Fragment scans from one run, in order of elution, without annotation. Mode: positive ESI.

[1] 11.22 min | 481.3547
[199.092,37]
[209.039,30]
[226.950,57]
[232.026,35]
[265.959,20]
[275.156,31]
[309.196,39]
[312.955,32]
[315.177,29]
[329.168,28]
[346.786,29]
[383.124,36]
[384.262,29]
[413.206,24]
[438.435,28]
[439.273,28]
[439.515,27]
[441.299,100]
[442.302,51]
[446.792,34]
[454.769,26]
[465.350,34]
[465.526,31]
[468.343,27]
[478.275,28]
[478.526,23]
[478.567,35]
[479.242,37]
[479.276,27]
[479.360,38]
[479.536,23]
[481.350,52]

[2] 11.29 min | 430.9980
[90.973,5]
[120.983,4]
[133.089,6]
[158.960,15]
[160.963,5]
[177.112,6]
[184.889,5]
[197.047,4]
[213.089,5]
[226.951,100]
[227.867,5]
[227.951,12]
[228.959,5]
[252.874,4]
[265.961,3]
[313.300,5]
[320.866,9]
[362.920,10]
[384.004,5]
[385.214,5]
[387.243,4]
[389.177,4]
[415.239,5]
[428.218,4]
[428.729,4]
[429.313,15]

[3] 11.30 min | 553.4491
[106.944,4]
[172.135,5]
[174.080,5]
[216.924,7]
[226.251,4]
[226.951,8]
[235.048,7]
[255.286,5]
[256.259,7]
[282.316,4]
[284.289,4]
[285.135,5]
[320.858,4]
[333.281,5]
[362.938,4]
[417.029,7]
[426.228,5]
[441.214,6]
[442.217,8]
[454.484,4]
[461.947,5]
[490.322,5]
[497.216,5]
[497.279,100]
[498.281,44]
[498.346,6]
[508.544,80]
[509.549,16]
[513.003,5]
[516.521,5]
[550.625,9]
[551.250,5]
[551.352,39]
[551.774,6]
[551.817,8]
[551.892,5]

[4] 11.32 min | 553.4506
[121.992,7]
[130.065,5]
[132.988,4]
[158.963,5]
[221.156,5]
[235.052,5]
[256.260,5]
[291.111,5]
[298.329,7]
[334.107,5]
[378.337,7]
[420.679,6]
[441.213,11]
[441.252,7]
[442.218,8]
[465.517,6]
[467.189,6]
[492.546,5]
[493.556,6]
[497.280,100]
[498.280,38]
[499.293,7]
[508.547,47]
[509.547,17]
[510.542,8]
[511.556,5]
[531.321,5]
[544.242,5]
[550.425,6]
[550.573,8]
[550.623,16]
[551.360,23]
[551.493,6]
[551.587,6]
[551.747,5]
[551.836,5]

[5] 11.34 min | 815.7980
[113.102,23]
[181.043,48]
[200.950,33]
[201.158,29]
[207.103,38]
[226.949,100]
[235.196,20]
[258.252,20]
[265.151,22]
[308.199,29]
[333.207,25]
[347.216,27]
[377.264,26]
[405.219,21]
[430.914,41]
[447.899,25]
[457.446,21]
[501.354,21]
[504.351,26]
[517.347,26]
[530.422,33]
[531.367,21]
[559.405,24]
[561.282,21]
[584.786,23]
[601.441,40]
[612.204,26]
[620.464,21]
[671.515,29]
[701.526,27]
[713.527,41]
[714.539,52]
[715.562,24]
[813.464,23]
[813.623,35]
[813.663,33]

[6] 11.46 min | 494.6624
[145.101,8]
[158.965,19]
[186.102,7]
[199.204,8]
[200.109,9]
[200.952,9]
[226.949,100]
[229.992,8]
[255.925,9]
[256.157,7]
[257.101,10]
[268.307,9]
[270.275,10]
[270.308,16]
[284.187,9]
[292.977,8]
[296.116,8]
[298.353,10]
[307.186,8]
[357.152,7]
[361.169,9]
[362.920,8]
[411.189,8]
[425.122,9]
[429.183,8]
[430.903,8]
[435.255,8]
[436.485,8]
[440.227,8]
[451.782,8]
[453.338,10]
[455.311,18]
[458.803,9]
[463.273,9]
[492.301,9]
[492.551,10]

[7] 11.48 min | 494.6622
[135.117,16]
[158.963,37]
[165.157,12]
[184.887,23]
[195.093,13]
[213.074,12]
[226.846,13]
[226.951,100]
[227.002,12]
[242.278,22]
[253.111,18]
[257.279,15]
[271.073,15]
[294.945,20]
[314.127,15]
[349.223,13]
[359.212,12]
[362.921,21]
[453.778,15]
[455.306,39]
[456.324,15]
[464.279,13]
[475.287,14]
[476.411,15]
[492.311,17]
[492.546,22]
[492.729,12]
[492.794,16]

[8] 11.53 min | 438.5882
[106.965,44]
[135.071,34]
[175.019,41]
[184.886,36]
[187.219,40]
[214.253,41]
[217.104,34]
[226.948,38]
[227.200,45]
[232.896,39]
[235.778,48]
[242.280,46]
[243.286,44]
[244.131,38]
[265.101,41]
[284.296,44]
[303.150,37]
[315.158,100]
[325.971,50]
[326.874,36]
[327.115,39]
[329.033,36]
[332.181,44]
[339.207,33]
[367.226,41]
[370.234,41]
[371.160,38]
[372.154,44]
[392.118,57]
[393.692,41]
[399.287,39]
[409.415,37]
[416.358,34]
[424.175,34]

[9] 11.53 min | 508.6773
[129.986,34]
[165.080,41]
[175.034,32]
[188.061,29]
[196.184,35]
[226.951,31]
[236.233,35]
[243.274,35]
[256.260,88]
[260.867,33]
[270.308,29]
[284.291,53]
[285.141,30]
[330.865,32]
[368.387,29]
[371.180,29]
[372.208,40]
[425.147,30]
[437.238,34]
[439.146,29]
[440.235,32]
[441.146,30]
[441.288,84]
[471.343,31]
[474.299,34]
[505.335,50]
[506.303,32]
[506.534,100]

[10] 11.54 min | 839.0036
[151.148,7]
[158.960,17]
[173.084,7]
[191.009,7]
[195.057,7]
[220.173,7]
[226.949,100]
[228.952,7]
[291.190,9]
[294.932,18]
[301.203,9]
[362.925,14]
[430.921,12]
[432.912,8]
[449.380,9]
[498.951,8]
[502.674,9]
[536.538,8]
[546.429,7]
[566.889,20]
[568.895,10]
[583.253,29]
[584.259,11]
[585.263,7]
[585.323,8]
[585.472,8]
[617.259,10]
[636.336,8]
[646.506,7]
[680.812,9]
[699.517,7]
[702.864,31]
[770.852,14]
[781.770,7]
[835.512,9]
[835.572,8]

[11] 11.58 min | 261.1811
[90.078,85]
[103.959,92]
[118.080,87]
[148.021,66]
[167.820,91]
[173.110,83]
[177.813,92]
[219.105,83]
[237.100,100]
[259.120,55]

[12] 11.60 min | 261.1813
[155.024,55]
[179.148,47]
[180.985,49]
[259.022,97]
[259.079,100]
[259.113,51]
[259.286,99]
[261.179,66]

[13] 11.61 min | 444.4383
[158.969,3]
[173.087,4]
[192.230,4]
[195.124,4]
[226.950,11]
[230.108,4]
[242.921,7]
[243.943,4]
[263.158,4]
[273.149,3]
[275.156,3]
[276.104,4]
[284.178,3]
[285.058,4]
[285.192,4]
[300.044,3]
[312.955,3]
[353.230,4]
[354.252,4]
[354.409,4]
[354.893,4]
[355.260,100]
[356.266,20]
[357.217,4]
[357.270,9]
[373.262,9]
[374.297,5]
[379.913,5]
[387.287,4]
[399.259,3]
[441.261,7]
[441.297,10]
[441.364,4]
[441.517,4]
[441.753,3]
[442.258,4]

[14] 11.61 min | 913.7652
[227.099,9]
[234.174,8]
[396.676,8]
[439.149,11]
[477.260,9]
[479.256,8]
[480.250,9]
[498.717,8]
[503.244,31]
[521.253,14]
[533.224,8]
[551.258,9]
[552.270,42]
[553.275,12]
[563.244,8]
[565.244,58]
[566.246,28]
[575.230,9]
[579.259,100]
[580.262,37]
[581.263,11]
[606.246,45]
[607.257,52]
[608.261,28]
[609.261,11]
[639.285,71]
[640.289,42]
[799.550,14]
[800.570,19]
[857.547,9]
[858.568,21]
[859.559,8]
[885.555,57]
[886.566,20]
[887.557,11]
[911.500,10]

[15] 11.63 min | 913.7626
[226.999,19]
[363.010,12]
[466.346,11]
[480.362,20]
[481.365,10]
[503.359,28]
[504.359,15]
[508.382,10]
[520.372,14]
[521.370,30]
[522.372,12]
[522.727,10]
[547.362,31]
[551.386,20]
[552.401,35]
[553.403,15]
[565.375,78]
[566.375,20]
[567.014,10]
[578.532,11]
[579.395,100]
[580.400,83]
[606.392,18]
[607.397,81]
[608.396,25]
[639.428,85]
[640.434,48]
[641.445,13]
[799.738,36]
[843.740,12]
[857.747,15]
[858.767,17]
[885.758,49]
[886.759,23]
[910.866,13]
[911.801,13]

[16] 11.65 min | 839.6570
[130.049,13]
[157.062,10]
[173.157,7]
[176.935,9]
[209.137,9]
[227.054,100]
[228.056,8]
[231.102,7]
[248.045,7]
[271.115,13]
[295.075,7]
[337.299,8]
[431.115,30]
[447.472,7]
[471.431,8]
[474.063,9]
[499.134,12]
[501.137,7]
[567.152,24]
[568.144,11]
[583.525,24]
[584.523,14]
[635.164,16]
[703.188,14]
[704.216,8]
[721.223,7]
[733.134,8]
[752.277,9]
[771.211,7]
[771.843,17]
[772.845,12]
[823.074,8]
[837.056,8]
[837.112,7]
[837.188,7]
[837.948,10]

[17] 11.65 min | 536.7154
[143.005,28]
[147.035,33]
[186.171,37]
[187.145,30]
[198.061,32]
[227.059,28]
[231.033,26]
[251.165,39]
[266.090,29]
[279.070,29]
[287.273,37]
[318.941,31]
[339.345,32]
[364.955,27]
[367.408,27]
[400.009,28]
[431.126,29]
[439.712,27]
[441.490,27]
[459.147,37]
[464.739,38]
[466.741,26]
[472.013,48]
[492.343,26]
[492.782,58]
[493.793,39]
[494.758,100]
[517.700,26]
[533.588,27]
[533.685,27]
[533.783,34]
[534.087,32]
[534.538,27]
[534.590,26]
[534.667,28]
[534.800,26]

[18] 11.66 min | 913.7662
[227.054,27]
[465.429,8]
[480.473,15]
[481.483,19]
[503.480,38]
[504.487,13]
[520.483,8]
[521.496,33]
[535.519,10]
[537.492,9]
[547.479,9]
[548.480,11]
[552.524,46]
[553.531,18]
[565.508,43]
[566.512,16]
[575.485,8]
[579.527,98]
[580.533,72]
[581.541,12]
[606.521,21]
[607.535,64]
[608.538,23]
[609.527,9]
[639.574,100]
[640.575,24]
[659.657,12]
[799.914,25]
[800.926,10]
[841.889,9]
[843.914,12]
[857.952,11]
[858.958,14]
[859.970,15]
[885.960,46]
[886.962,19]

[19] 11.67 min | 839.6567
[158.999,28]
[160.013,8]
[165.050,10]
[169.156,10]
[200.995,8]
[211.247,8]
[223.024,8]
[227.003,100]
[229.011,8]
[266.021,14]
[271.053,8]
[301.244,10]
[330.099,8]
[361.044,8]
[363.006,8]
[378.452,9]
[378.991,9]
[405.011,9]
[431.012,40]
[431.085,10]
[432.009,8]
[473.014,8]
[477.443,8]
[519.520,9]
[567.020,21]
[583.385,26]
[584.388,20]
[605.834,8]
[617.656,14]
[675.676,8]
[703.029,16]
[705.043,10]
[753.627,8]
[771.023,18]
[818.858,10]
[837.660,8]

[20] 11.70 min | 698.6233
[133.085,15]
[158.963,30]
[226.950,100]
[227.948,18]
[283.276,17]
[294.943,15]
[298.976,13]
[309.941,14]
[311.292,39]
[311.355,14]
[323.190,19]
[331.286,20]
[345.024,16]
[362.932,44]
[370.380,14]
[389.416,17]
[430.913,47]
[468.401,15]
[489.309,17]
[498.900,15]
[510.788,13]
[550.696,16]
[563.816,14]
[564.913,15]
[566.886,33]
[597.491,14]
[632.973,14]
[634.412,23]
[634.902,20]
[659.450,21]
[667.462,16]
[695.437,16]
[695.557,14]
[695.955,14]
[696.658,22]
[696.769,13]

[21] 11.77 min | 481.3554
[148.967,57]
[191.938,51]
[198.027,71]
[245.211,49]
[300.271,59]
[323.239,65]
[354.041,56]
[355.353,41]
[371.243,57]
[371.339,57]
[407.454,51]
[412.427,69]
[427.283,56]
[434.426,57]
[437.456,63]
[441.060,74]
[441.398,90]
[442.401,100]
[444.351,54]
[446.380,59]
[479.427,65]

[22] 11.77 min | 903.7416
[164.960,9]
[226.767,9]
[227.001,100]
[228.006,14]
[239.293,10]
[257.186,11]
[295.161,10]
[329.242,8]
[363.008,29]
[365.228,8]
[371.984,9]
[388.944,15]
[424.917,8]
[425.229,8]
[431.014,18]
[499.017,8]
[504.984,8]
[537.372,8]
[548.433,10]
[567.017,13]
[568.013,8]
[576.382,8]
[579.555,9]
[583.379,8]
[591.416,13]
[635.019,23]
[649.620,9]
[662.451,9]
[663.471,10]
[771.016,17]
[772.040,12]
[839.034,12]
[839.678,41]
[840.687,12]
[899.676,10]
[901.889,11]

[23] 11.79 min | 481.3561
[145.017,81]
[185.014,100]
[321.313,75]
[355.338,74]
[363.010,75]
[419.327,68]
[433.870,72]
[436.478,74]
[441.403,92]
[442.404,57]
[460.001,66]
[478.338,79]
[478.393,79]
[479.503,85]
[479.660,70]

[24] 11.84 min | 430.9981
[129.987,5]
[146.116,5]
[149.025,4]
[154.071,5]
[158.963,15]
[226.951,100]
[227.951,6]
[228.950,4]
[229.109,4]
[268.815,4]
[294.940,4]
[328.031,4]
[359.213,4]
[362.241,4]
[362.923,3]
[370.250,4]
[392.099,4]
[411.266,4]
[415.215,4]
[428.227,3]
[428.301,5]
[429.166,6]
[429.317,16]
[429.360,4]

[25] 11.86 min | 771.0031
[158.999,28]
[164.955,7]
[166.125,9]
[187.074,9]
[193.048,8]
[201.001,8]
[227.002,100]
[231.149,9]
[266.022,10]
[294.994,8]
[321.202,11]
[330.316,8]
[342.954,10]
[356.295,9]
[357.272,8]
[363.007,29]
[363.985,8]
[405.027,9]
[412.451,10]
[431.008,27]
[499.015,42]
[542.663,9]
[543.994,8]
[560.896,9]
[565.790,7]
[567.016,27]
[621.175,7]
[635.022,11]
[642.568,7]
[643.673,9]
[671.626,7]
[704.768,8]
[705.764,9]
[709.919,7]
[767.905,8]
[768.802,8]

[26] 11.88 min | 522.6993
[184.973,100]
[216.972,63]
[219.029,52]
[229.054,48]
[253.301,49]
[256.230,53]
[268.768,49]
[308.787,55]
[314.077,58]
[318.112,48]
[321.010,52]
[328.996,57]
[385.357,69]
[385.397,48]
[386.285,51]
[438.034,48]
[440.069,52]
[498.478,48]
[520.814,85]

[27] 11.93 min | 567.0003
[91.019,8]
[159.036,47]
[159.144,9]
[160.043,7]
[174.147,8]
[227.054,100]
[266.084,7]
[295.072,29]
[301.361,12]
[360.333,7]
[362.884,10]
[363.090,93]
[365.104,7]
[376.733,7]
[399.176,7]
[399.383,7]
[429.494,9]
[429.527,10]
[431.112,52]
[432.103,12]
[433.117,7]
[499.465,9]
[522.801,31]
[523.796,11]
[530.769,8]
[547.616,7]
[564.902,10]
[565.484,9]

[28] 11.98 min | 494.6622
[132.981,9]
[158.963,37]
[184.883,10]
[221.961,9]
[226.949,100]
[242.289,15]
[243.287,11]
[254.019,11]
[255.286,11]
[270.316,16]
[294.945,10]
[302.718,10]
[308.811,9]
[362.928,36]
[370.396,10]
[416.108,11]
[425.333,11]
[430.913,11]
[454.336,9]
[455.309,22]
[456.326,10]
[461.806,10]
[463.300,11]
[481.492,12]
[489.798,10]
[491.292,17]
[492.197,11]
[492.301,20]
[492.460,12]
[492.544,21]
[492.683,11]

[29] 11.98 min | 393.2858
[50.066,45]
[62.974,35]
[150.101,41]
[158.968,43]
[201.014,36]
[201.130,59]
[226.953,100]
[284.286,70]
[305.303,39]
[318.709,48]
[336.177,59]
[350.811,39]
[350.986,32]
[355.264,32]
[390.214,42]
[391.199,27]
[391.321,40]
[391.338,48]

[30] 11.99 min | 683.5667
[106.951,33]
[153.053,32]
[158.964,28]
[226.948,42]
[238.952,29]
[262.110,27]
[269.090,36]
[281.267,31]
[283.260,29]
[362.920,27]
[370.270,42]
[393.397,31]
[445.463,27]
[448.366,33]
[450.003,27]
[479.097,30]
[481.833,29]
[498.913,35]
[520.577,31]
[526.433,27]
[526.862,39]
[566.883,32]
[571.903,27]
[599.264,27]
[602.317,33]
[613.346,100]
[613.455,33]
[614.352,30]
[651.549,42]
[663.452,26]
[664.628,40]
[679.452,27]
[680.444,29]
[680.490,28]
[681.419,26]
[681.574,82]

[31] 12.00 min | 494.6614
[72.989,11]
[90.972,8]
[141.126,8]
[158.965,21]
[226.949,100]
[242.280,7]
[245.153,8]
[254.298,11]
[271.147,8]
[292.917,9]
[294.933,8]
[318.796,14]
[344.030,8]
[362.927,29]
[373.755,8]
[393.212,9]
[397.168,9]
[415.244,10]
[426.121,8]
[429.295,8]
[430.934,9]
[447.777,9]
[453.793,10]
[455.315,11]
[455.796,8]
[457.336,11]
[471.233,8]
[491.292,13]
[492.312,10]
[492.789,11]
[492.992,12]

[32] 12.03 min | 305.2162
[137.107,34]
[232.969,50]
[235.137,41]
[249.174,36]
[259.215,33]
[282.055,38]
[302.174,38]
[303.142,100]

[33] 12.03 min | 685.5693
[137.128,9]
[164.083,8]
[171.066,10]
[226.953,18]
[265.961,10]
[280.133,8]
[280.960,11]
[289.209,8]
[297.131,9]
[310.306,10]
[427.354,7]
[430.907,14]
[435.280,7]
[437.223,8]
[447.894,8]
[452.395,7]
[473.399,8]
[481.120,7]
[481.151,10]
[481.260,8]
[496.262,8]
[515.875,14]
[566.869,7]
[583.655,13]
[585.513,8]
[602.463,8]
[614.347,7]
[617.548,8]
[619.488,9]
[633.354,9]
[650.939,11]
[665.613,8]
[667.021,8]
[675.466,7]
[683.433,100]
[683.573,10]

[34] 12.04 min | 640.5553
[129.990,54]
[158.962,58]
[169.047,40]
[174.935,45]
[193.128,57]
[208.101,40]
[226.955,89]
[243.123,41]
[256.955,52]
[283.263,90]
[284.322,46]
[310.306,40]
[311.288,46]
[347.282,47]
[364.160,44]
[398.211,41]
[419.219,44]
[429.327,55]
[449.200,51]
[467.550,49]
[469.950,45]
[492.568,43]
[507.140,44]
[520.587,43]
[549.622,44]
[552.262,41]
[570.301,88]
[571.346,43]
[593.374,59]
[593.600,41]
[600.575,41]
[606.363,54]
[611.421,41]
[617.919,58]
[637.407,100]
[638.413,62]

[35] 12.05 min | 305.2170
[135.055,20]
[157.088,31]
[158.961,24]
[169.972,23]
[201.051,21]
[207.138,23]
[219.171,26]
[233.030,26]
[237.103,21]
[247.089,24]
[250.945,23]
[301.130,23]
[303.102,38]
[303.138,100]
[303.192,24]

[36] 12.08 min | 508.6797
[130.990,53]
[150.023,37]
[158.054,45]
[175.947,46]
[179.174,36]
[190.990,42]
[207.209,47]
[226.951,100]
[240.236,36]
[244.269,49]
[254.285,36]
[270.314,40]
[284.334,38]
[291.107,36]
[313.173,42]
[363.192,34]
[371.157,43]
[439.153,58]
[441.297,65]
[442.983,40]
[459.213,36]
[464.535,32]
[465.385,35]
[469.324,36]
[470.338,33]
[501.337,36]
[505.337,34]
[505.418,56]
[505.512,81]
[505.651,42]
[506.542,68]

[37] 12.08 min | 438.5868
[129.987,43]
[165.014,41]
[241.267,42]
[254.136,44]
[260.938,42]
[281.083,38]
[285.094,45]
[352.329,48]
[370.744,37]
[371.164,100]
[372.163,35]
[373.204,48]
[375.017,40]
[396.414,26]
[397.419,51]
[433.518,35]
[436.216,48]

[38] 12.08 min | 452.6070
[99.011,100]
[158.959,57]
[188.985,87]
[226.991,69]
[239.056,61]
[261.015,59]
[328.348,69]
[337.926,61]
[355.211,64]
[371.162,66]
[384.277,64]
[393.037,67]
[396.168,66]
[450.407,64]

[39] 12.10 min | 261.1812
[174.161,60]
[177.139,60]
[181.046,53]
[190.807,77]
[248.165,46]
[259.096,53]
[259.178,100]
[259.212,70]

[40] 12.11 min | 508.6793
[145.029,53]
[156.175,53]
[173.091,47]
[184.155,49]
[190.944,46]
[195.217,56]
[215.142,49]
[227.003,49]
[239.208,68]
[254.189,67]
[304.971,45]
[327.276,51]
[329.204,47]
[353.264,46]
[371.258,53]
[372.238,41]
[381.275,54]
[383.996,46]
[407.476,49]
[417.875,65]
[430.368,56]
[436.272,47]
[437.345,50]
[438.351,55]
[439.258,100]
[439.333,46]
[444.421,45]
[469.513,38]
[470.522,45]
[471.463,53]
[505.443,71]
[505.658,53]
[506.428,62]
[506.522,62]

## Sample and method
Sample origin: Cyanobacteria
MS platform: maXis
Study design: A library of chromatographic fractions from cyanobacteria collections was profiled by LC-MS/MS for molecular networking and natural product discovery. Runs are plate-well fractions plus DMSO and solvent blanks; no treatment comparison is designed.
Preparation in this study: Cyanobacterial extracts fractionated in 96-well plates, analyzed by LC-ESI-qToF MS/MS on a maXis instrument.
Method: LC-ESI-qToF MS/MS, maXis
Study: Cyanobacteria
MassIVE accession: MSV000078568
